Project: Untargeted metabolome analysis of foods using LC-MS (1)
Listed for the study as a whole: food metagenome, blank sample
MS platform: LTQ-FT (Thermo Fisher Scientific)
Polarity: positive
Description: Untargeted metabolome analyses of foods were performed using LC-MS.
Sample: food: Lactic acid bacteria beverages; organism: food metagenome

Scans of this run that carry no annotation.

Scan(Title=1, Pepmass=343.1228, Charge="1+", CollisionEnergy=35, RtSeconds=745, msms=[(175.115, 80), (177.195, 70), (221.256, 68), (228.929, 111), (232.012, 118), (245.247, 127), (253.228, 83), (287.198, 69), (289.128, 60), (305.996, 207), (324.322, 379), (325.139, 1000)])

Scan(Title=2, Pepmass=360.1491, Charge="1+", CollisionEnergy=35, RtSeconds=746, msms=[(180.034, 82), (288.836, 146), (324.890, 1000), (341.218, 56), (342.230, 211), (342.917, 372)])

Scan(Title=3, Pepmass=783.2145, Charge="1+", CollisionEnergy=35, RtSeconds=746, msms=[(272.191, 194), (316.297, 265), (466.757, 908), (525.448, 446), (537.517, 212), (543.249, 1000), (615.360, 578), (628.490, 478), (722.699, 343), (723.704, 248), (765.297, 337)])

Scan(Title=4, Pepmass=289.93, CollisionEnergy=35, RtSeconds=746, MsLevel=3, msms=[(254.055, 1000), (272.256, 992)])

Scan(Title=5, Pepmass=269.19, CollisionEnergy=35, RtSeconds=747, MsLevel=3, msms=[(212.018, 111), (213.167, 1000)])

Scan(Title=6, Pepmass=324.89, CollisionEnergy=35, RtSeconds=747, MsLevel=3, msms=[(89.331, 47), (144.709, 204), (145.616, 49), (163.058, 101), (199.020, 47), (216.684, 46), (252.860, 91), (257.524, 40), (258.209, 179), (270.897, 102), (288.782, 1000), (307.205, 73)])

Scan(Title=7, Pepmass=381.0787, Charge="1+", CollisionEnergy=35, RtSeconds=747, msms=[(200.935, 435), (217.003, 41), (219.032, 1000), (230.932, 41), (289.245, 67), (290.231, 210), (291.131, 323), (318.336, 119), (362.749, 145)])

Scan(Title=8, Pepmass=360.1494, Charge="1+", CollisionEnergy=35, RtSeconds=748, msms=[(179.963, 65), (197.989, 53), (289.072, 96), (306.854, 77), (324.883, 1000), (342.044, 85), (342.890, 332)])

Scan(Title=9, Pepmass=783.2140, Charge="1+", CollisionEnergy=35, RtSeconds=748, msms=[(264.101, 1000), (360.146, 852), (409.230, 598), (439.765, 243), (764.356, 887)])

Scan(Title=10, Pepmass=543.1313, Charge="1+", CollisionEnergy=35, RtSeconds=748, msms=[(363.055, 178), (381.193, 1000)])

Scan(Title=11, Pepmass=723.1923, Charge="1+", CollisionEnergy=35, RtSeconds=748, msms=[(359.155, 161), (381.260, 1000), (398.244, 119), (399.396, 269), (440.776, 87), (523.878, 129), (591.890, 302), (656.439, 101), (686.696, 73), (704.211, 434), (705.331, 280)])

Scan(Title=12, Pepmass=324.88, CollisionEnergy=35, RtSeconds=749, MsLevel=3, msms=[(162.932, 153), (199.186, 67), (211.193, 97), (241.271, 95), (252.940, 88), (265.190, 74), (271.216, 306), (288.808, 1000), (289.479, 265)])
